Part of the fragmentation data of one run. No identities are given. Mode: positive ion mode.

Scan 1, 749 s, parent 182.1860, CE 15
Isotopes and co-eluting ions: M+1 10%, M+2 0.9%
| m/z | rel. int. |
|---|---|
| 182.1869 | 971 |
| 182.1821 | 902 |
| 168.1298 | 777 |
| 165.0929 | 444 |
| 148.0560 | 208 |
| 138.1060 | 652 |
| 119.0536 | 485 |
| 100.1039 | 999 |
| 98.0898 | 527 |
| 95.0557 | 305 |
| 83.0766 | 514 |
| 82.0430 | 230 |

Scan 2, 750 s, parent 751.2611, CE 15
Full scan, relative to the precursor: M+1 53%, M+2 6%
| m/z | rel. int. |
|---|---|
| 751.2592 | 999 |
| 749.6057 | 130 |
| 745.9118 | 160 |
| 726.1835 | 217 |
| 720.3370 | 243 |
| 684.7782 | 256 |
| 677.1247 | 82 |
| 580.9139 | 139 |
| 580.7088 | 130 |
| 568.8342 | 104 |
| 547.4013 | 104 |
| 547.2821 | 82 |
| 543.3332 | 191 |
| 516.2384 | 204 |
| 508.7847 | 191 |
| 462.7447 | 121 |
| 457.7462 | 104 |
| 456.2137 | 134 |
| 370.2795 | 87 |
| 336.7899 | 74 |
| 323.2116 | 87 |
| 241.0821 | 95 |
| 236.7361 | 342 |
| 226.1541 | 160 |
| 178.0414 | 182 |
| 177.0901 | 91 |
| 129.0972 | 95 |
| 70.0572 | 173 |

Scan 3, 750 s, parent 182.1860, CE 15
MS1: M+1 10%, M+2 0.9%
| m/z | rel. int. |
|---|---|
| 182.1841 | 999 |
| 165.0972 | 125 |
| 165.0576 | 56 |
| 164.8678 | 362 |
| 137.9750 | 42 |
| 121.0701 | 95 |
| 102.9622 | 75 |
| 82.0571 | 100 |

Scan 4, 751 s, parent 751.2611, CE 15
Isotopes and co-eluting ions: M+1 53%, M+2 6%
| m/z | rel. int. |
|---|---|
| 751.2552 | 999 |
| 742.8754 | 382 |
| 676.6048 | 155 |
| 652.3837 | 120 |
| 652.3723 | 138 |
| 634.6356 | 146 |
| 631.1877 | 499 |
| 627.9649 | 138 |
| 613.2604 | 159 |
| 612.3212 | 455 |
| 609.9260 | 116 |
| 595.7090 | 133 |
| 592.7226 | 90 |
| 590.8172 | 168 |
| 566.1582 | 344 |
| 537.5046 | 185 |
| 495.4507 | 322 |
| 484.9628 | 133 |
| 473.8792 | 64 |
| 462.0916 | 69 |
| 434.3037 | 120 |
| 434.2488 | 245 |
| 372.2216 | 64 |
| 167.1312 | 64 |
| 157.1076 | 77 |
| 129.0946 | 107 |
| 102.0704 | 142 |
| 59.0541 | 82 |

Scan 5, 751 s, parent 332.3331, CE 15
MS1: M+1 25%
| m/z | rel. int. |
|---|---|
| 332.3342 | 999 |
| 329.9996 | 28 |
| 297.3312 | 15 |
| 292.1460 | 14 |
| 272.2070 | 19 |
| 270.7777 | 20 |
| 265.1424 | 17 |
| 252.7300 | 33 |
| 242.7230 | 14 |
| 242.2720 | 44 |
| 241.2708 | 115 |
| 240.2661 | 646 |
| 222.8574 | 15 |
| 220.2312 | 27 |
| 208.8439 | 14 |
| 169.0524 | 19 |
| 159.9436 | 19 |
| 102.9200 | 14 |
| 91.0469 | 232 |

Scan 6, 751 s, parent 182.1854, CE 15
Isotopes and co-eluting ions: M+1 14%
| m/z | rel. int. |
|---|---|
| 182.1852 | 999 |
| 166.0621 | 325 |
| 150.8329 | 165 |
| 136.1305 | 155 |
| 112.0919 | 150 |

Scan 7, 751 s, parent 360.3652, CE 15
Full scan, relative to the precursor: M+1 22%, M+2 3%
| m/z | rel. int. |
|---|---|
| 360.3649 | 999 |
| 328.2591 | 23 |
| 324.7398 | 33 |
| 323.3853 | 42 |
| 319.3178 | 43 |
| 291.6888 | 60 |
| 271.2456 | 24 |
| 270.3070 | 15 |
| 269.7201 | 13 |
| 269.2980 | 15 |
| 268.2985 | 622 |
| 267.2860 | 19 |
| 256.1535 | 30 |
| 254.2469 | 15 |
| 240.7985 | 13 |
| 229.1587 | 17 |
| 205.0988 | 17 |
| 180.1633 | 15 |
| 173.1254 | 24 |
| 92.0496 | 53 |
| 91.0473 | 207 |
| 81.0637 | 30 |
| 79.0457 | 16 |

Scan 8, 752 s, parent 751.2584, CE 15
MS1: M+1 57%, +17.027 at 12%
| m/z | rel. int. |
|---|---|
| 751.2560 | 215 |
| 725.5532 | 103 |
| 701.4238 | 131 |
| 693.4810 | 78 |
| 674.9401 | 103 |
| 655.2971 | 103 |
| 584.5600 | 137 |
| 583.6987 | 78 |
| 542.2888 | 115 |
| 512.7263 | 243 |
| 509.4668 | 81 |
| 496.8072 | 100 |
| 490.9643 | 100 |
| 479.3810 | 165 |
| 444.6964 | 75 |
| 415.2838 | 90 |
| 398.6981 | 180 |
| 368.1161 | 103 |
| 350.6997 | 68 |
| 299.2818 | 68 |
| 298.1359 | 140 |
| 258.3093 | 137 |
| 257.2040 | 999 |
| 199.1492 | 290 |
| 187.0760 | 187 |
| 151.0798 | 112 |
| 110.0630 | 202 |
| 70.0582 | 109 |

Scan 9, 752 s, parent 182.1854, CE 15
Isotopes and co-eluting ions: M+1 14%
| m/z | rel. int. |
|---|---|
| 182.1851 | 999 |
| 122.0755 | 72 |
| 104.1016 | 101 |
| 98.9521 | 173 |
| 96.0579 | 159 |

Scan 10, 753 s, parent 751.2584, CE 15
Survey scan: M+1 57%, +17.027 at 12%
| m/z | rel. int. |
|---|---|
| 751.2585 | 999 |
| 748.4258 | 364 |
| 698.6306 | 296 |
| 692.3533 | 330 |
| 688.8443 | 305 |
| 678.2852 | 127 |
| 674.6412 | 144 |
| 650.8754 | 330 |
| 644.5857 | 195 |
| 627.3650 | 169 |
| 599.8038 | 610 |
| 562.7578 | 229 |
| 548.2520 | 161 |
| 544.2979 | 127 |
| 540.1997 | 127 |
| 512.5397 | 313 |
| 485.2275 | 525 |
| 482.4464 | 364 |
| 452.3814 | 186 |
| 426.3315 | 347 |
| 387.0298 | 178 |
| 367.1145 | 127 |
| 324.3305 | 254 |
| 296.3239 | 296 |
| 119.0414 | 203 |
| 101.0631 | 364 |

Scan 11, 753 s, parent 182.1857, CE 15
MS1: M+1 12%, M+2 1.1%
| m/z | rel. int. |
|---|---|
| 182.1857 | 970 |
| 157.8795 | 359 |
| 155.1126 | 640 |
| 123.0479 | 475 |
| 112.0742 | 999 |
| 55.0463 | 534 |

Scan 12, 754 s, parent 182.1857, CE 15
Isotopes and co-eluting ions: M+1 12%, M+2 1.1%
| m/z | rel. int. |
|---|---|
| 182.1834 | 999 |
| 166.1418 | 270 |
| 165.8223 | 180 |
| 163.0727 | 639 |
| 139.0465 | 230 |
| 110.0648 | 199 |
| 101.1096 | 370 |
| 98.0523 | 310 |
| 83.0795 | 240 |

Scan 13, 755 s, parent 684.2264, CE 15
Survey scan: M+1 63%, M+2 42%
| m/z | rel. int. |
|---|---|
| 684.2169 | 321 |
| 480.7670 | 122 |
| 471.8105 | 108 |
| 431.0970 | 100 |
| 430.0925 | 324 |
| 429.0980 | 431 |
| 429.0880 | 232 |
| 403.9992 | 173 |
| 400.9859 | 145 |
| 368.2599 | 102 |
| 355.0713 | 550 |
| 343.0192 | 210 |
| 342.0202 | 410 |
| 341.0188 | 999 |
| 324.9921 | 225 |
| 309.1912 | 95 |
| 282.0526 | 103 |
| 281.0488 | 213 |
| 267.0185 | 97 |
| 267.0016 | 280 |
| 223.0750 | 122 |
| 221.0790 | 235 |
| 207.0308 | 111 |
| 149.0366 | 110 |
| 147.0599 | 223 |
| 137.0539 | 98 |
| 121.0619 | 140 |
| 73.0400 | 257 |

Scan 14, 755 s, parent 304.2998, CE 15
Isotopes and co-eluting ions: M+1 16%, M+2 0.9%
| m/z | rel. int. |
|---|---|
| 304.3027 | 999 |
| 286.2169 | 23 |
| 261.1150 | 22 |
| 250.9642 | 98 |
| 230.1852 | 33 |
| 213.2353 | 19 |
| 212.2363 | 232 |
| 212.2315 | 337 |
| 201.0993 | 44 |
| 170.0811 | 34 |
| 169.0635 | 46 |
| 161.0877 | 21 |
| 120.0741 | 17 |
| 91.0476 | 544 |
| 79.0486 | 46 |

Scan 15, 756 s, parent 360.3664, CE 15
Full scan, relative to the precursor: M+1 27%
| m/z | rel. int. |
|---|---|
| 360.3674 | 999 |
| 354.3601 | 26 |
| 346.1425 | 13 |
| 342.8382 | 16 |
| 342.6503 | 71 |
| 342.1766 | 14 |
| 328.7081 | 35 |
| 319.1552 | 9 |
| 318.8365 | 21 |
| 313.9459 | 17 |
| 288.2596 | 27 |
| 270.3033 | 15 |
| 269.3029 | 121 |
| 268.7746 | 9 |
| 268.2986 | 167 |
| 253.0325 | 25 |
| 249.0989 | 16 |
| 248.0492 | 8 |
| 238.1148 | 10 |
| 234.9763 | 29 |
| 226.2120 | 12 |
| 211.7811 | 72 |
| 193.2122 | 13 |
| 174.0029 | 9 |
| 107.0811 | 13 |
| 92.0515 | 17 |
| 91.0473 | 150 |
| 58.0585 | 30 |

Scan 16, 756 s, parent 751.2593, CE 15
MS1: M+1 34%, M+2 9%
| m/z | rel. int. |
|---|---|
| 751.2543 | 571 |
| 736.1362 | 137 |
| 733.3279 | 220 |
| 729.2992 | 470 |
| 726.4261 | 149 |
| 711.6492 | 999 |
| 705.6967 | 285 |
| 676.3973 | 125 |
| 662.5773 | 149 |
| 653.2767 | 184 |
| 646.5737 | 262 |
| 636.2993 | 178 |
| 625.3967 | 434 |
| 609.7046 | 773 |
| 554.6882 | 143 |
| 532.2220 | 250 |
| 509.4570 | 155 |
| 495.4461 | 434 |
| 450.7527 | 268 |
| 430.7163 | 125 |
| 429.1680 | 285 |
| 393.4532 | 250 |
| 385.6578 | 232 |
| 367.1087 | 172 |
| 258.2199 | 297 |
| 196.8786 | 190 |
| 168.0722 | 244 |
| 135.0881 | 123 |

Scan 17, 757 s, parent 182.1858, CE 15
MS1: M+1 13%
| m/z | rel. int. |
|---|---|
| 182.2114 | 190 |
| 182.1898 | 449 |
| 182.1852 | 999 |
| 182.0930 | 315 |

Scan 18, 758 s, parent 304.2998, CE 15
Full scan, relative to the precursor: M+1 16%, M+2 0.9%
| m/z | rel. int. |
|---|---|
| 304.2970 | 559 |
| 290.2069 | 71 |
| 277.1379 | 53 |
| 237.1616 | 145 |
| 230.2417 | 32 |
| 213.2376 | 233 |
| 212.2350 | 999 |
| 212.0086 | 83 |
| 203.0848 | 39 |
| 190.0804 | 45 |
| 182.0783 | 53 |
| 175.1193 | 94 |
| 175.1034 | 88 |
| 174.0837 | 47 |
| 94.0653 | 55 |
| 91.0488 | 312 |
| 62.9380 | 34 |

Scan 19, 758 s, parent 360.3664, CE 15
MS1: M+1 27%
| m/z | rel. int. |
|---|---|
| 360.3661 | 999 |
| 327.2242 | 37 |
| 296.8562 | 30 |
| 272.1559 | 10 |
| 269.3030 | 154 |
| 268.8419 | 26 |
| 268.7048 | 9 |
| 268.3055 | 178 |
| 268.2983 | 245 |
| 267.9171 | 16 |
| 226.9725 | 22 |
| 218.8546 | 34 |
| 212.1570 | 30 |
| 202.8791 | 16 |
| 197.2220 | 21 |
| 195.0871 | 17 |
| 145.0706 | 23 |
| 142.1540 | 38 |
| 130.8423 | 24 |
| 113.0350 | 47 |
| 92.0516 | 15 |
| 91.0471 | 309 |
| 58.0589 | 26 |

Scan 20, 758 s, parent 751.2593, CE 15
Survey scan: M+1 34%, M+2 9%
| m/z | rel. int. |
|---|---|
| 751.2692 | 999 |
| 744.4025 | 104 |
| 743.4606 | 208 |
| 719.5017 | 284 |
| 711.3293 | 326 |
| 698.6019 | 298 |
| 683.7020 | 215 |
| 676.5729 | 160 |
| 664.5738 | 340 |
| 652.3558 | 132 |
| 638.3882 | 97 |
| 631.8990 | 139 |
| 602.6445 | 201 |
| 440.9787 | 229 |
| 392.7528 | 410 |
| 380.1199 | 111 |
| 367.1192 | 160 |
| 344.8342 | 194 |
| 293.0783 | 236 |
| 245.0899 | 132 |
| 210.1210 | 278 |
| 176.1111 | 167 |
| 139.9090 | 250 |
| 102.0473 | 375 |

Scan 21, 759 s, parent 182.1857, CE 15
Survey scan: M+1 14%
| m/z | rel. int. |
|---|---|
| 182.1842 | 999 |
| 178.9744 | 159 |
| 178.9257 | 130 |
| 178.8194 | 236 |
| 169.8753 | 313 |
| 138.0870 | 154 |
| 121.0702 | 94 |
| 109.0718 | 170 |
| 57.9632 | 83 |
| 56.0518 | 425 |

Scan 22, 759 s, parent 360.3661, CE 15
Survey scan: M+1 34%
| m/z | rel. int. |
|---|---|
| 360.3662 | 999 |
| 343.1721 | 27 |
| 328.9656 | 39 |
| 317.2538 | 38 |
| 306.0874 | 14 |
| 298.9122 | 23 |
| 280.2761 | 52 |
| 276.2326 | 31 |
| 270.3054 | 41 |
| 269.3346 | 14 |
| 269.3016 | 63 |
| 268.3014 | 324 |
| 268.2960 | 238 |
| 241.2113 | 18 |
| 201.1210 | 34 |
| 192.1079 | 15 |
| 176.1082 | 33 |
| 162.0865 | 17 |
| 160.0287 | 18 |
| 121.0548 | 11 |
| 91.0478 | 303 |
| 58.0570 | 11 |

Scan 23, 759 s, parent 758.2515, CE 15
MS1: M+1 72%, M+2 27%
| m/z | rel. int. |
|---|---|
| 758.2464 | 385 |
| 739.1232 | 83 |
| 714.5114 | 77 |
| 713.1700 | 204 |
| 680.8927 | 105 |
| 679.3379 | 77 |
| 587.4020 | 107 |
| 575.1121 | 125 |
| 527.2150 | 99 |
| 505.1128 | 90 |
| 503.1223 | 339 |
| 499.7125 | 92 |
| 489.4031 | 72 |
| 429.0935 | 210 |
| 416.0469 | 245 |
| 415.0435 | 129 |
| 356.0920 | 72 |
| 356.0704 | 80 |
| 355.0722 | 116 |
| 343.0230 | 193 |
| 341.0215 | 543 |
| 294.6826 | 144 |
| 282.0503 | 217 |
| 281.0500 | 999 |
| 266.9986 | 207 |
| 221.0799 | 403 |
| 207.0290 | 102 |
| 147.0587 | 297 |

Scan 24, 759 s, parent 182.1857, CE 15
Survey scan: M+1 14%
| m/z | rel. int. |
|---|---|
| 182.1886 | 999 |
| 108.0526 | 103 |
| 100.1056 | 937 |
| 93.0393 | 134 |
| 68.9340 | 288 |

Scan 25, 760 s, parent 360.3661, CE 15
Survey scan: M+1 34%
| m/z | rel. int. |
|---|---|
| 360.3678 | 999 |
| 336.8707 | 21 |
| 315.2086 | 21 |
| 315.1446 | 9 |
| 283.0713 | 14 |
| 282.9056 | 11 |
| 270.3086 | 32 |
| 270.2482 | 9 |
| 269.3012 | 97 |
| 268.9157 | 25 |
| 268.8447 | 23 |
| 268.2992 | 342 |
| 244.1498 | 20 |
| 225.1178 | 9 |
| 194.0721 | 23 |
| 193.1059 | 19 |
| 91.0464 | 150 |
| 77.0315 | 16 |

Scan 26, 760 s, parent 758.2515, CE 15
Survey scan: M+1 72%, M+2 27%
| m/z | rel. int. |
|---|---|
| 758.2499 | 309 |
| 749.9888 | 89 |
| 529.9805 | 57 |
| 504.1197 | 98 |
| 503.1241 | 59 |
| 503.1119 | 185 |
| 429.0922 | 122 |
| 415.0404 | 293 |
| 369.0755 | 83 |
| 365.2014 | 105 |
| 356.0686 | 55 |
| 355.0735 | 157 |
| 341.0286 | 153 |
| 341.0198 | 356 |
| 327.9685 | 130 |
| 326.9736 | 78 |
| 326.9658 | 184 |
| 283.0529 | 54 |
| 282.0523 | 95 |
| 281.0514 | 999 |
| 268.9971 | 57 |
| 222.0841 | 73 |
| 221.0797 | 224 |
| 209.0241 | 82 |
| 208.0252 | 63 |
| 207.0303 | 150 |
| 147.0608 | 412 |
| 73.0402 | 185 |

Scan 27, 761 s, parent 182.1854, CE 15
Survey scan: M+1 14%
| m/z | rel. int. |
|---|---|
| 182.1879 | 999 |
| 137.1025 | 285 |
| 112.0340 | 180 |
| 107.0781 | 377 |
| 101.1093 | 163 |
| 100.1063 | 652 |
| 84.0808 | 357 |

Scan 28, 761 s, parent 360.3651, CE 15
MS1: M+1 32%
| m/z | rel. int. |
|---|---|
| 360.3675 | 999 |
| 347.1353 | 14 |
| 346.8903 | 39 |
| 344.7741 | 23 |
| 344.2479 | 9 |
| 334.7722 | 34 |
| 328.9683 | 28 |
| 326.9653 | 29 |
| 320.2302 | 14 |
| 309.8123 | 9 |
| 273.6959 | 52 |
| 269.3051 | 36 |
| 268.3014 | 100 |
| 268.2958 | 190 |
| 268.2245 | 9 |
| 262.1041 | 54 |
| 258.1487 | 9 |
| 258.0811 | 9 |
| 251.2481 | 13 |
| 248.1705 | 18 |
| 235.8943 | 26 |
| 196.8753 | 22 |
| 159.0892 | 16 |
| 149.0534 | 16 |
| 148.9013 | 17 |
| 148.8509 | 406 |
| 119.0779 | 24 |
| 91.0472 | 140 |

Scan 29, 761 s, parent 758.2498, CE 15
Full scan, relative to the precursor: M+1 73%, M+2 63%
| m/z | rel. int. |
|---|---|
| 758.2490 | 347 |
| 639.6562 | 133 |
| 611.6320 | 208 |
| 605.5725 | 91 |
| 522.3118 | 68 |
| 505.1170 | 62 |
| 501.0656 | 69 |
| 450.0628 | 98 |
| 446.7979 | 70 |
| 430.0937 | 72 |
| 429.0994 | 110 |
| 416.0436 | 144 |
| 415.0433 | 114 |
| 385.9685 | 57 |
| 356.0736 | 60 |
| 355.0757 | 206 |
| 342.0184 | 97 |
| 341.0200 | 468 |
| 283.0498 | 134 |
| 282.0582 | 63 |
| 282.0490 | 212 |
| 281.0518 | 999 |
| 266.9976 | 94 |
| 222.0809 | 102 |
| 221.0863 | 116 |
| 209.0241 | 53 |
| 207.0310 | 207 |
| 147.0609 | 200 |

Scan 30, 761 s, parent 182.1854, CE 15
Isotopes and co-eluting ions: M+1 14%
| m/z | rel. int. |
|---|---|
| 182.1854 | 999 |
| 138.0100 | 149 |
| 137.1000 | 513 |
| 115.0454 | 201 |
| 112.0695 | 292 |
| 83.0784 | 344 |

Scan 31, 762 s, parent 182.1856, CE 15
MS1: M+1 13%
| m/z | rel. int. |
|---|---|
| 182.1837 | 999 |
| 165.0928 | 124 |
| 100.1074 | 398 |
| 100.1038 | 251 |
| 84.0832 | 283 |
| 83.0793 | 277 |

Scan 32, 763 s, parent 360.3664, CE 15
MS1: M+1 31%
| m/z | rel. int. |
|---|---|
| 360.3669 | 999 |
| 348.2189 | 17 |
| 328.9930 | 19 |
| 310.6687 | 16 |
| 304.7488 | 24 |
| 292.9004 | 12 |
| 272.6985 | 21 |
| 270.2419 | 18 |
| 269.3009 | 55 |
| 268.2983 | 203 |
| 256.7534 | 40 |
| 255.1975 | 21 |
| 251.1289 | 10 |
| 247.1405 | 17 |
| 236.9731 | 17 |
| 212.2323 | 22 |
| 176.1402 | 18 |
| 156.0860 | 19 |
| 91.0489 | 52 |

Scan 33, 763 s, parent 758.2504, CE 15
| m/z | rel. int. |
|---|---|
| 758.2578 | 251 |
| 706.3474 | 144 |
| 698.5977 | 72 |
| 697.3086 | 72 |
| 610.6152 | 60 |
| 513.2762 | 70 |
| 504.1203 | 156 |
| 431.0976 | 83 |
| 429.0972 | 264 |
| 416.0501 | 57 |
| 415.0396 | 82 |
| 400.9908 | 77 |
| 396.4294 | 82 |
| 356.0691 | 100 |
| 344.0180 | 107 |
| 342.0142 | 73 |
| 341.0222 | 198 |
| 326.9688 | 278 |
| 283.3067 | 56 |
| 283.0503 | 87 |
| 282.0500 | 252 |
| 281.0487 | 999 |
| 266.9989 | 160 |
| 221.0807 | 303 |
| 207.0290 | 291 |
| 147.0603 | 113 |
| 74.0456 | 52 |
| 71.9936 | 54 |

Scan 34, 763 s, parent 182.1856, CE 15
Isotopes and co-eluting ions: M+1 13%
| m/z | rel. int. |
|---|---|
| 182.1859 | 999 |
| 155.1151 | 277 |
| 153.0702 | 453 |
| 142.0760 | 420 |
| 105.0637 | 235 |
| 92.0433 | 772 |
| 84.0848 | 227 |
| 83.0782 | 395 |

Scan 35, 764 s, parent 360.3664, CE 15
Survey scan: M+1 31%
| m/z | rel. int. |
|---|---|
| 360.3659 | 999 |
| 343.9702 | 21 |
| 330.2871 | 10 |
| 327.9641 | 12 |
| 321.8399 | 8 |
| 317.8061 | 25 |
| 289.9223 | 8 |
| 280.8765 | 13 |
| 270.8701 | 8 |
| 270.3069 | 10 |
| 269.3084 | 39 |
| 269.3009 | 82 |
| 268.3022 | 114 |
| 268.2956 | 139 |
| 241.0573 | 22 |
| 215.0952 | 15 |
| 149.0187 | 17 |
| 126.1635 | 17 |
| 119.0766 | 12 |
| 117.0616 | 12 |
| 105.0620 | 8 |
| 104.0590 | 28 |
| 97.0695 | 34 |
| 91.0479 | 62 |
| 81.0614 | 27 |

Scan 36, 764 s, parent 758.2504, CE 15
| m/z | rel. int. |
|---|---|
| 758.2490 | 630 |
| 739.6308 | 95 |
| 512.2798 | 104 |
| 504.1192 | 203 |
| 503.1193 | 234 |
| 430.0970 | 127 |
| 417.0353 | 154 |
| 416.0392 | 134 |
| 415.0463 | 264 |
| 359.0243 | 87 |
| 356.0707 | 116 |
| 355.0775 | 167 |
| 355.0654 | 123 |
| 341.0211 | 529 |
| 326.9704 | 100 |
| 299.0617 | 109 |
| 283.0511 | 192 |
| 282.0565 | 96 |
| 282.0457 | 130 |
| 281.0551 | 579 |
| 281.0480 | 999 |
| 268.0015 | 101 |
| 265.0196 | 107 |
| 222.0848 | 242 |
| 221.0788 | 294 |
| 149.0365 | 109 |
| 147.0613 | 316 |
| 122.9213 | 266 |

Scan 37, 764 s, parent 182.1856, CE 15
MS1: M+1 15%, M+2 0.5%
| m/z | rel. int. |
|---|---|
| 182.1848 | 999 |
| 136.0741 | 109 |
| 131.0659 | 196 |
| 122.0920 | 173 |
| 100.1035 | 114 |
| 95.0239 | 144 |
| 88.0478 | 282 |
| 83.0776 | 374 |

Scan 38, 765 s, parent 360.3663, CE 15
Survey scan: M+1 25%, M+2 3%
| m/z | rel. int. |
|---|---|
| 360.3671 | 999 |
| 355.0363 | 46 |
| 345.1754 | 13 |
| 298.9088 | 26 |
| 289.2020 | 10 |
| 271.2436 | 57 |
| 270.3185 | 19 |
| 269.3011 | 166 |
| 269.2950 | 37 |
| 268.8392 | 30 |
| 268.2983 | 372 |
| 268.2882 | 59 |
| 254.2405 | 23 |
| 252.7294 | 31 |
| 251.1459 | 32 |
| 226.0608 | 10 |
| 224.1471 | 19 |
| 177.0508 | 21 |
| 176.1418 | 92 |
| 150.0745 | 32 |
| 149.0145 | 14 |
| 142.9084 | 20 |
| 114.0283 | 40 |
| 109.0964 | 14 |
| 102.0482 | 12 |
| 91.0471 | 163 |
| 91.0417 | 24 |

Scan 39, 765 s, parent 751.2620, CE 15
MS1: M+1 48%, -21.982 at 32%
| m/z | rel. int. |
|---|---|
| 751.2696 | 999 |
| 740.1328 | 290 |
| 710.2273 | 560 |
| 698.6234 | 347 |
| 672.3063 | 316 |
| 610.6077 | 343 |
| 576.6022 | 244 |
| 556.7275 | 330 |
| 555.8145 | 429 |
| 555.3330 | 297 |
| 552.3765 | 534 |
| 531.8341 | 336 |
| 481.6991 | 297 |
| 452.2250 | 310 |
| 397.0375 | 685 |
| 392.7532 | 264 |
| 384.1555 | 336 |
| 382.7849 | 303 |
| 378.2363 | 389 |
| 338.3466 | 468 |
| 331.1324 | 389 |
| 290.1015 | 283 |
| 247.2147 | 316 |
| 242.1482 | 323 |
| 240.0952 | 369 |
| 179.0092 | 989 |
| 143.0757 | 297 |
| 140.0641 | 362 |

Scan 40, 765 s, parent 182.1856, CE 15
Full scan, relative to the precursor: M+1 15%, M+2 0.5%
| m/z | rel. int. |
|---|---|
| 182.1852 | 999 |
| 124.9952 | 313 |
| 109.0581 | 268 |
| 101.1120 | 155 |
| 100.1063 | 378 |
| 100.1014 | 91 |
| 83.0776 | 179 |

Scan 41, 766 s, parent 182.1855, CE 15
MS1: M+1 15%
| m/z | rel. int. |
|---|---|
| 182.1855 | 619 |
| 146.9945 | 999 |
| 138.0610 | 294 |
| 137.1051 | 117 |
| 137.1000 | 168 |
| 128.1659 | 70 |
| 122.9751 | 84 |
| 119.0814 | 327 |
| 112.0689 | 219 |
| 100.1033 | 247 |
| 71.9632 | 131 |

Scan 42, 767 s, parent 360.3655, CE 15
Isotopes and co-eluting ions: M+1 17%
| m/z | rel. int. |
|---|---|
| 360.3651 | 999 |
| 354.1586 | 25 |
| 346.1831 | 18 |
| 320.7819 | 31 |
| 317.1518 | 18 |
| 314.3086 | 16 |
| 289.0341 | 17 |
| 286.3064 | 11 |
| 284.9240 | 18 |
| 280.8705 | 16 |
| 280.2943 | 33 |
| 275.0764 | 13 |
| 269.8757 | 15 |
| 269.3047 | 28 |
| 269.2975 | 104 |
| 268.2970 | 495 |
| 255.1975 | 18 |
| 238.1431 | 23 |
| 231.7865 | 23 |
| 220.1905 | 53 |
| 216.0502 | 23 |
| 174.1190 | 27 |
| 171.1101 | 23 |
| 149.1067 | 20 |
| 136.1052 | 46 |
| 130.0799 | 18 |
| 92.0517 | 13 |
| 91.0483 | 144 |

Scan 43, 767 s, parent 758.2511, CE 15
| m/z | rel. int. |
|---|---|
| 758.2452 | 122 |
| 736.1298 | 110 |
| 657.7007 | 105 |
| 505.1122 | 114 |
| 504.1192 | 95 |
| 503.1245 | 148 |
| 429.0993 | 158 |
| 427.2408 | 113 |
| 417.0520 | 96 |
| 415.0402 | 371 |
| 357.0769 | 177 |
| 356.0758 | 200 |
| 355.0768 | 273 |
| 343.0187 | 184 |
| 342.0224 | 173 |
| 341.0200 | 999 |
| 328.9646 | 132 |
| 324.9938 | 116 |
| 283.0503 | 387 |
| 282.0525 | 281 |
| 282.0424 | 125 |
| 281.0497 | 910 |
| 280.3034 | 140 |
| 267.0003 | 197 |
| 221.0822 | 778 |
| 217.0732 | 98 |
| 207.0286 | 386 |
| 147.0580 | 221 |

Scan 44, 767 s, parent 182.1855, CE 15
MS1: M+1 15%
| m/z | rel. int. |
|---|---|
| 182.1865 | 999 |
| 165.0984 | 175 |
| 136.1088 | 95 |
| 134.0379 | 142 |
| 127.8872 | 175 |
| 100.1057 | 317 |

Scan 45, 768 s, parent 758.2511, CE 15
| m/z | rel. int. |
|---|---|
| 758.2596 | 130 |
| 758.2437 | 157 |
| 703.0869 | 103 |
| 654.3448 | 150 |
| 580.0085 | 113 |
| 505.1216 | 93 |
| 504.1224 | 192 |
| 504.1119 | 93 |
| 503.1165 | 226 |
| 501.3749 | 101 |
| 430.1024 | 179 |
| 430.0959 | 87 |
| 429.0965 | 83 |
| 416.0396 | 130 |
| 415.0472 | 242 |
| 373.6906 | 102 |
| 355.0739 | 247 |
| 342.0263 | 100 |
| 341.0278 | 160 |
| 341.0179 | 342 |
| 326.9948 | 91 |
| 282.0522 | 323 |
| 281.0500 | 999 |
| 266.9985 | 80 |
| 221.0804 | 159 |
| 207.0283 | 98 |
| 147.0574 | 138 |
| 73.0396 | 175 |

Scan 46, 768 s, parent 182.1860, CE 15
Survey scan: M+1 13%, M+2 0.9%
| m/z | rel. int. |
|---|---|
| 182.1845 | 999 |
| 155.0675 | 133 |
| 100.1035 | 89 |
| 84.0380 | 78 |
| 83.0786 | 37 |

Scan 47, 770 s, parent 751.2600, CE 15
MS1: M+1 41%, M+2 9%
| m/z | rel. int. |
|---|---|
| 751.2688 | 999 |
| 749.5475 | 337 |
| 749.4946 | 169 |
| 738.4970 | 154 |
| 737.4401 | 161 |
| 714.5267 | 337 |
| 706.8357 | 425 |
| 692.6122 | 161 |
| 682.2902 | 300 |
| 651.3947 | 191 |
| 559.3174 | 139 |
| 543.3368 | 227 |
| 537.4937 | 308 |
| 523.3683 | 161 |
| 477.2959 | 235 |
| 450.7159 | 520 |
| 434.2383 | 169 |
| 419.2215 | 110 |
| 419.0740 | 110 |
| 368.3992 | 308 |
| 366.7356 | 242 |
| 366.2203 | 169 |
| 361.2038 | 161 |
| 228.2260 | 242 |
| 200.1231 | 315 |
| 112.8910 | 117 |
| 101.0634 | 154 |
| 84.0727 | 176 |

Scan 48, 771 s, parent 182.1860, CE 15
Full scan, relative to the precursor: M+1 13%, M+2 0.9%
| m/z | rel. int. |
|---|---|
| 182.1842 | 999 |
| 152.0613 | 292 |
| 107.0707 | 286 |
| 100.1047 | 317 |
| 96.0616 | 91 |
| 93.0512 | 104 |

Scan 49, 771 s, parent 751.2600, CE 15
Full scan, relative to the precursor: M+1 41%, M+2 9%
| m/z | rel. int. |
|---|---|
| 751.2520 | 999 |
| 721.8062 | 324 |
| 691.2976 | 272 |
| 690.3694 | 166 |
| 676.9334 | 210 |
| 594.5562 | 307 |
| 567.0508 | 175 |
| 565.5424 | 359 |
| 565.3304 | 368 |
| 558.2944 | 166 |
| 523.4897 | 447 |
| 499.2153 | 263 |
| 496.3712 | 412 |
| 482.1696 | 219 |
| 478.7212 | 175 |
| 424.2202 | 184 |
| 386.4232 | 210 |
| 354.3933 | 500 |
| 352.7520 | 166 |
| 334.3491 | 272 |
| 307.1759 | 342 |
| 291.2049 | 438 |
| 248.1967 | 307 |
| 239.9462 | 272 |
| 220.1038 | 263 |
| 196.1396 | 193 |
| 182.1251 | 307 |
| 159.0683 | 473 |

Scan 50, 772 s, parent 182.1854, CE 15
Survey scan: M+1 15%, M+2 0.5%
| m/z | rel. int. |
|---|---|
| 182.1837 | 206 |
| 171.1114 | 46 |
| 157.0956 | 25 |
| 100.9738 | 25 |
| 97.0718 | 38 |
| 97.0317 | 999 |
| 90.8789 | 69 |
| 83.0774 | 73 |
| 53.0588 | 29 |

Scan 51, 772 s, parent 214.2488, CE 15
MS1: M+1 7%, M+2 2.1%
| m/z | rel. int. |
|---|---|
| 214.2472 | 999 |
| 200.1385 | 334 |
| 200.1053 | 204 |
| 155.0626 | 343 |
| 119.0817 | 649 |
| 79.0475 | 473 |

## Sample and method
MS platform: Waters SYNAPT G2-S
